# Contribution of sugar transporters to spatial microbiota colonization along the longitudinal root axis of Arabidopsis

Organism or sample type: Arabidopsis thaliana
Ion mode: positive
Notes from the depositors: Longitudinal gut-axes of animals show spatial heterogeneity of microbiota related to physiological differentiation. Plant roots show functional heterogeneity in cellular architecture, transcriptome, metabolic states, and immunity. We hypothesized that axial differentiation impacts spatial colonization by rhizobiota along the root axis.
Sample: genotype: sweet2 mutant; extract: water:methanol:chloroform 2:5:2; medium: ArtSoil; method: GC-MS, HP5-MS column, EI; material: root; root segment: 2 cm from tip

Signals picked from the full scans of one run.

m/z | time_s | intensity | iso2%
317.1 | 1026 | 2.4e3 | -
318.1 | 1026 | 1.7e3 | -
370.1 | 1026 | 1.4e3 | -
433.1 | 1026 | 1.2e3 | 25
270.1 | 1026 | 2.3e3 | -
587.2 | 1026 | 2.2e3 | 26
192.0 | 1026 | 2.0e3 | -
305.1 | 1026 | 1.8e3 | -
387.0 | 1026 | 1.2e3 | -
345.1 | 1026 | 1.7e3 | -
218.0 | 1027 | 1.7e3 | -
259.0 | 1027 | 1.4e3 | -
114.0 | 1027 | 1.1e3 | -
156.0 | 1027 | 9.0e3 | -
128.0 | 1027 | 5.3e3 | -
100.0 | 1027 | 3.1e3 | -
324.0 | 1027 | 1.4e3 | -
297.0 | 1027 | 1.4e3 | -
82.0 | 1027 | 1.0e3 | -
183.0 | 1027 | 4.5e3 | -
325.1 | 1027 | 4.3e3 | -
154.0 | 1027 | 1.9e3 | -
216.1 | 1027 | 1.3e3 | -
346.0 | 1027 | 1.1e3 | -
274.1 | 1027 | 1.1e3 | -
516.2 | 1027 | 1.1e3 | -
258.0 | 1027 | 1.0e3 | -
426.1 | 1027 | 9.8e2 | -
184.0 | 1027 | 1.2e3 | -
179.0 | 1028 | 1.5e3 | -
172.0 | 1032 | 2.2e3 | -
394.1 | 1032 | 2.0e3 | -
189.0 | 1032 | 1.8e3 | -
235.0 | 1032 | 1.1e3 | -
173.0 | 1032 | 1.1e3 | -
103.0 | 1032 | 7.9e3 | -
334.1 | 1032 | 4.5e3 | -
305.0 | 1032 | 1.5e3 | -
393.1 | 1032 | 1.4e3 | -
395.1 | 1032 | 1.0e3 | -
335.1 | 1032 | 2.3e3 | -
364.1 | 1032 | 1.5e3 | -
306.0 | 1032 | 1.1e3 | -
505.1 | 1037 | 1.3e3 | -
267.0 | 1037 | 4.8e3 | -
327.0 | 1037 | 3.9e3 | -
145.0 | 1037 | 1.6e3 | -
384.9 | 1037 | 9.7e2 | 28
359.0 | 1037 | 9.7e2 | -
341.0 | 1037 | 9.0e3 | 25
295.1 | 1037 | 7.5e3 | 20
401.0 | 1037 | 4.4e3 | -
415.0 | 1037 | 3.8e3 | 27
369.1 | 1037 | 2.5e3 | -
265.0 | 1037 | 2.2e3 | -
205.0 | 1037 | 1.9e3 | -
268.0 | 1037 | 1.8e3 | -
339.0 | 1037 | 1.5e3 | -
248.9 | 1037 | 1.5e3 | -
398.9 | 1037 | 1.5e3 | -
279.0 | 1037 | 1.5e3 | -
489.0 | 1037 | 1.4e3 | -
458.9 | 1037 | 1.2e3 | -
325.9 | 1037 | 1.0e3 | -
460.9 | 1037 | 1.0e3 | -
324.9 | 1038 | 2.7e3 | -
503.1 | 1038 | 2.5e3 | -
475.0 | 1038 | 1.5e3 | -
402.9 | 1038 | 1.4e3 | -
535.0 | 1038 | 1.4e3 | -
250.9 | 1038 | 1.0e3 | -
284.2 | 1039 | 3.0e3 | -
70.0 | 1039 | 2.2e3 | -
123.0 | 1040 | 1.3e3 | -
152.0 | 1040 | 1.2e3 | -
218.0 | 1043 | 3.4e3 | -
161.0 | 1043 | 1.6e3 | -
219.0 | 1043 | 9.6e2 | -
116.0 | 1043 | 2.6e3 | -
118.0 | 1043 | 1.3e3 | -
117.0 | 1043 | 7.2e3 | -
101.0 | 1043 | 1.4e3 | -
221.0 | 1044 | 2.7e3 | -
98.0 | 1054 | 1.2e3 | -
96.9 | 1056 | 1.9e3 | -
155.9 | 1056 | 1.1e3 | -
165.0 | 1057 | 2.5e3 | -
217.0 | 1057 | 1.5e3 | -
85.0 | 1057 | 2.1e3 | -
342.1 | 1057 | 1.4e3 | -
205.0 | 1057 | 1.2e3 | -
290.1 | 1057 | 2.3e3 | -
369.1 | 1061 | 1.8e3 | -
221.1 | 1061 | 7.6e3 | 17
204.0 | 1061 | 1.3e3 | -
295.1 | 1062 | 3.1e3 | -
341.0 | 1062 | 1.2e3 | -
296.0 | 1062 | 1.2e3 | -
327.0 | 1062 | 1.2e3 | -
204.0 | 1068 | 1.9e3 | -
218.1 | 1069 | 1.4e3 | -
315.1 | 1069 | 5.9e3 | 17
217.1 | 1070 | 4.4e3 | -
299.0 | 1070 | 4.1e3 | 19
387.1 | 1070 | 3.0e3 | 27
357.1 | 1070 | 1.8e3 | 23
160.0 | 1070 | 1.2e3 | -
247.0 | 1070 | 1.2e3 | -
331.0 | 1074 | 2.2e3 | -
101.0 | 1074 | 1.7e3 | -
204.0 | 1074 | 1.6e3 | -
218.0 | 1074 | 1.4e3 | -
217.1 | 1075 | 4.5e3 | -
116.0 | 1075 | 1.4e3 | -
357.1 | 1075 | 4.3e3 | 22
129.0 | 1075 | 3.4e3 | -
160.0 | 1075 | 3.4e3 | -
161.0 | 1075 | 1.8e3 | -
211.0 | 1075 | 1.3e3 | -
315.1 | 1075 | 3.9e3 | 20
247.1 | 1075 | 3.9e3 | -
157.0 | 1075 | 2.0e3 | -
89.0 | 1075 | 1.6e3 | -
471.2 | 1075 | 1.4e3 | 22
188.9 | 1075 | 1.1e3 | -
314.0 | 1075 | 1.2e3 | -
83.0 | 1080 | 1.1e3 | -
285.2 | 1081 | 1.4e3 | -
204.0 | 1081 | 9.9e2 | -
315.0 | 1082 | 1.1e3 | -
357.0 | 1083 | 1.3e3 | -
299.0 | 1083 | 2.6e3 | -
387.1 | 1083 | 2.2e3 | -
388.0 | 1083 | 9.8e2 | -
92.9 | 1086 | 9.6e2 | -
70.0 | 1087 | 1.2e3 | -
204.0 | 1090 | 2.3e3 | -
219.1 | 1090 | 1.1e3 | -
217.1 | 1090 | 3.2e3 | -
292.1 | 1090 | 1.3e3 | -
218.0 | 1090 | 1.0e3 | -
239.1 | 1092 | 2.0e3 | -
416.0 | 1094 | 2.2e3 | -
329.0 | 1094 | 1.5e3 | -
267.0 | 1094 | 6.5e3 | -
399.0 | 1094 | 1.9e3 | -
402.9 | 1094 | 1.4e3 | -
371.1 | 1094 | 1.2e3 | 19
415.0 | 1094 | 4.7e3 | -
369.1 | 1094 | 4.3e3 | -
401.0 | 1094 | 4.1e3 | -
205.0 | 1094 | 3.8e3 | -
279.0 | 1094 | 2.4e3 | -
370.1 | 1094 | 2.2e3 | -
402.0 | 1094 | 2.0e3 | -
145.0 | 1094 | 2.0e3 | -
96.9 | 1094 | 2.0e3 | -
339.0 | 1094 | 1.8e3 | -
460.9 | 1094 | 1.6e3 | -
433.1 | 1094 | 1.4e3 | -
250.9 | 1094 | 1.2e3 | -
458.9 | 1094 | 1.2e3 | -
535.0 | 1094 | 1.2e3 | 23
505.1 | 1094 | 5.2e3 | 17
327.0 | 1094 | 4.9e3 | -
265.0 | 1094 | 3.8e3 | -
324.9 | 1094 | 3.7e3 | -
417.0 | 1094 | 1.9e3 | -
475.0 | 1094 | 1.7e3 | -
188.9 | 1094 | 1.3e3 | -
489.1 | 1094 | 1.3e3 | -
217.1 | 1095 | 4.4e3 | -
331.1 | 1095 | 3.1e3 | -
248.9 | 1095 | 1.5e3 | -
218.0 | 1095 | 1.2e3 | -
265.9 | 1095 | 1.2e3 | -
259.0 | 1095 | 1.1e3 | -
307.0 | 1095 | 1.5e3 | -
332.0 | 1095 | 1.2e3 | -
319.1 | 1095 | 1.2e3 | -
84.0 | 1095 | 1.2e3 | -
262.0 | 1095 | 1.0e3 | -
204.0 | 1095 | 1.6e3 | -
305.1 | 1095 | 1.2e3 | -
254.9 | 1096 | 1.1e3 | -
145.0 | 1102 | 1.9e3 | -
117.0 | 1102 | 4.5e3 | -
369.3 | 1102 | 2.6e3 | -
132.0 | 1102 | 2.4e3 | -
116.0 | 1102 | 1.1e3 | -
218.0 | 1103 | 1.2e3 | -
182.1 | 1109 | 1.3e3 | -
317.0 | 1113 | 1.0e3 | -
299.1 | 1113 | 3.4e3 | 20
387.1 | 1113 | 1.6e3 | -
182.0 | 1113 | 1.1e3 | -
389.1 | 1113 | 1.1e3 | -
318.1 | 1113 | 5.1e3 | 20
315.1 | 1113 | 3.3e3 | -
217.0 | 1113 | 2.5e3 | -
